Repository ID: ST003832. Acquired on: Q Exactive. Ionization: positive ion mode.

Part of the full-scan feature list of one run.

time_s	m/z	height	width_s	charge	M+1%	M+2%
619	260.053	1.5e5	12	-	-	-
619	168.065	1.4e5	12	-	-	-
619	322.017	1.0e5	21	-	-	-
619	249.119	9.8e4	12	-	-	-
619	145.063	7.9e4	18	-	-	-
619	169.063	7.1e4	7	-	-	-
619	256.263	6.1e4	108	-	-	-
619	126.055	5.6e4	36	-	-	-
619	815.130	4.9e4	13	-	-	-
619	150.027	3.9e4	87	-	-	-
620	631.067	4.7e5	18	1	57	-
620	144.066	2.1e5	18	-	-	-
620	617.148	8.7e4	15	-	-	-
620	235.056	6.3e4	27	-	-	-
620	236.124	6.2e4	15	-	-	-
620	326.053	6.0e4	10	-	-	-
620	93.021	4.7e4	36	-	-	-
620	480.073	4.6e4	21	-	-	-
620	280.136	4.1e4	73	-	-	-
622	210.061	3.5e5	18	-	-	-
622	757.087	1.9e5	16	1	30	-
622	653.050	1.1e5	18	1	67	-
622	324.092	8.7e4	18	-	-	-
622	647.041	6.1e4	13	-	-	-
622	412.089	5.8e4	15	-	-	-
622	319.077	4.7e4	16	-	-	-
623	136.062	4.0e5	54	-	-	-
623	192.050	2.9e5	18	-	-	-
623	158.154	1.7e5	158	-	-	-
623	230.140	1.6e5	283	-	-	-
623	130.055	9.5e4	27	-	-	-
623	203.066	9.1e4	52	-	-	-
623	428.083	7.9e4	7	-	-	-
623	138.092	7.2e4	48	-	-	-
623	760.582	5.4e4	36	-	-	-
623	236.076	4.6e4	17	-	-	-
623	721.505	4.6e4	45	-	-	-
623	896.760	4.3e4	14	-	-	-
623	124.040	4.2e4	9	-	-	-
623	112.039	4.2e4	36	-	-	-
623	149.070	4.1e4	9	-	-	-
623	321.092	3.9e4	12	-	-	-
625	340.027	4.5e5	39	1	12	-
625	248.042	2.7e5	12	-	-	-
625	88.112	2.0e5	114	-	-	-
625	165.114	1.3e5	105	-	-	-
625	360.113	1.2e5	18	-	-	-
625	313.143	9.6e4	507	-	-	-
625	233.027	9.5e4	35	-	-	-
625	259.105	9.0e4	12	-	-	-
625	393.290	8.0e4	474	-	-	-
625	276.118	7.0e4	12	-	-	-
625	161.165	6.1e4	88	-	-	-
625	284.196	5.2e4	42	-	-	-
625	315.079	4.7e4	12	-	-	-
625	263.100	4.7e4	26	-	-	-
625	262.151	4.5e4	30	-	-	-
625	325.075	4.3e4	11	-	-	-
626	241.031	4.0e5	14	-	-	-
626	251.041	3.7e5	12	-	-	-
626	277.139	3.1e5	11	-	-	-
626	235.092	3.0e5	14	-	-	-
626	322.070	2.0e5	14	-	-	-
626	292.113	8.7e4	15	-	-	-
626	260.076	8.5e4	27	-	-	-
626	213.048	7.7e4	30	-	-	-
626	250.044	6.7e4	14	-	-	-
626	424.089	6.5e4	36	-	-	-
626	248.170	6.0e4	31	-	-	-
626	347.167	5.3e4	15	-	-	-
626	857.122	5.0e4	12	1	72	-
628	271.027	2.9e5	15	-	-	-
628	442.099	1.6e5	50	-	-	-
628	287.001	6.4e4	12	-	-	-
628	842.144	6.2e4	15	-	-	-
628	236.998	5.4e4	20	-	-	-
628	156.987	3.8e4	17	-	-	-
629	248.076	9.9e4	38	-	-	-
629	460.110	9.8e4	52	-	-	-
629	309.094	8.5e4	84	-	-	-
629	351.048	8.0e4	14	-	-	-
629	268.103	7.1e4	17	-	-	-
629	272.087	6.5e4	24	-	-	-
629	174.998	6.4e4	18	-	-	-
629	309.227	5.7e4	123	-	-	-
629	344.052	5.0e4	11	-	-	-
629	233.042	4.7e4	12	-	-	-
629	349.054	4.2e4	8	-	-	-
629	465.065	4.0e4	24	-	-	-
631	255.008	1.3e5	20	-	-	-
631	365.068	1.1e5	30	-	-	-
631	149.058	4.7e4	6	-	-	-
631	142.027	4.1e4	15	-	-	-
631	289.161	3.8e4	18	-	-	-
632	92.071	8.5e4	27	-	-	-
632	150.128	6.3e4	97	-	-	-
632	70.065	5.1e4	15	-	-	-
632	492.008	4.4e4	15	-	-	-
632	441.103	4.2e4	35	-	-	-
632	400.147	3.8e4	23	-	-	-
634	232.140	2.9e5	18	-	-	-
634	204.050	5.7e4	18	-	-	-
634	148.056	4.8e4	20	-	-	-
635	414.077	5.2e4	15	-	-	-
637	146.165	3.5e5	21	1	9	-
637	204.134	9.9e4	23	-	-	-
637	129.139	9.2e4	21	-	-	-
637	868.136	8.7e4	17	-	-	-
637	209.003	6.3e4	12	-	-	-
637	243.058	4.7e4	11	-	-	-
637	155.107	4.6e4	27	-	-	-
638	221.077	3.6e5	18	1	8	-
638	285.105	3.9e4	9	-	-	-
640	262.103	2.5e5	26	-	-	-
640	263.138	5.9e4	9	-	-	-
641	319.161	1.5e5	11	-	-	-
641	70.065	1.1e5	12	-	-	-
641	264.120	7.6e4	9	-	-	-
641	243.026	5.9e4	17	-	-	-
641	164.085	5.3e4	38	-	-	-
641	246.001	5.2e4	14	-	-	-
641	271.151	5.2e4	56	-	-	-
641	411.061	4.8e4	12	-	-	-
641	89.107	4.8e4	21	-	-	-
643	290.145	2.9e5	12	1	14	-
643	250.051	7.9e4	30	-	-	-
643	283.019	7.6e4	15	-	-	-
643	382.114	6.3e4	14	-	-	-
643	245.056	5.1e4	9	-	-	-
643	379.071	5.0e4	15	-	-	-
643	327.091	4.4e4	6	-	-	-
643	199.108	4.4e4	20	-	-	-
643	270.069	4.0e4	12	-	-	-
643	110.071	3.9e4	27	-	-	-
644	232.043	3.3e5	15	-	-	-
644	234.077	3.0e5	21	-	-	-
644	231.011	2.9e5	18	-	-	-
644	387.070	1.9e5	11	-	-	-
644	357.055	1.8e5	11	-	-	-
644	391.101	1.2e5	11	-	-	-
644	118.079	9.1e4	29	-	-	-
644	285.093	7.4e4	18	-	-	-
644	338.076	7.3e4	12	-	-	-
644	307.026	5.5e4	18	-	-	-
644	386.074	5.0e4	12	-	-	-
644	349.074	4.5e4	18	-	-	-
644	305.109	4.3e4	8	-	-	-
644	130.086	4.2e4	36	-	-	-
644	301.053	4.2e4	18	-	-	-
646	248.087	2.3e5	15	-	-	-
646	333.086	2.0e5	21	-	-	-
646	260.197	1.8e5	17	-	-	-
646	262.139	1.7e5	14	1	19	-
646	281.030	1.5e5	11	-	-	-
646	230.027	1.5e5	17	-	-	-
646	214.032	1.0e5	17	-	-	-
646	244.066	7.7e4	15	-	-	-
646	386.146	7.6e4	11	-	-	-
646	184.060	7.0e4	11	-	-	-
646	198.097	6.6e4	14	-	-	-
646	301.017	5.0e4	11	-	-	-
646	261.121	5.0e4	18	-	-	-
646	383.038	4.0e4	18	-	-	-
646	278.098	3.9e4	20	-	-	-
646	424.103	3.9e4	14	-	-	-
647	347.058	1.6e5	21	-	-	-
647	304.161	1.5e5	12	-	-	-
647	311.094	4.8e4	86	-	-	-
649	322.070	2.2e5	12	-	-	-
649	306.075	5.1e4	11	-	-	-
649	274.274	4.9e4	64	-	-	-
649	501.021	4.6e4	17	-	-	-
649	386.992	4.0e4	9	-	-	-
650	194.118	1.4e5	257	-	-	-
650	176.139	1.4e5	17	-	-	-
650	339.096	1.3e5	11	-	-	-
650	461.358	8.5e4	11	-	-	-
650	247.042	7.5e4	14	-	-	-
650	355.027	7.3e4	14	-	-	-
650	500.023	6.6e4	17	-	-	-
650	712.221	6.5e4	14	-	-	-
650	996.607	6.2e4	14	-	-	-
650	160.060	5.9e4	24	-	-	-
650	129.077	5.6e4	111	-	-	-
650	969.191	5.6e4	9	-	-	-
650	473.264	5.5e4	32	-	-	-
650	449.337	5.1e4	91	-	-	-
650	246.060	5.0e4	15	-	-	-
650	105.110	4.2e4	23	-	-	-
650	482.996	4.1e4	17	-	-	-
650	289.053	3.8e4	15	-	-	-
652	823.594	2.2e5	25	-	-	-
652	149.056	2.0e5	35	-	-	-
652	142.948	7.5e4	12	-	-	-
652	150.998	6.2e4	14	-	-	-
653	418.059	9.8e4	12	-	-	-
653	389.130	7.7e4	15	-	-	-
653	178.993	4.3e4	8	-	-	-
655	276.155	7.1e4	15	-	-	-
658	705.795	1.7e5	19	-	-	-
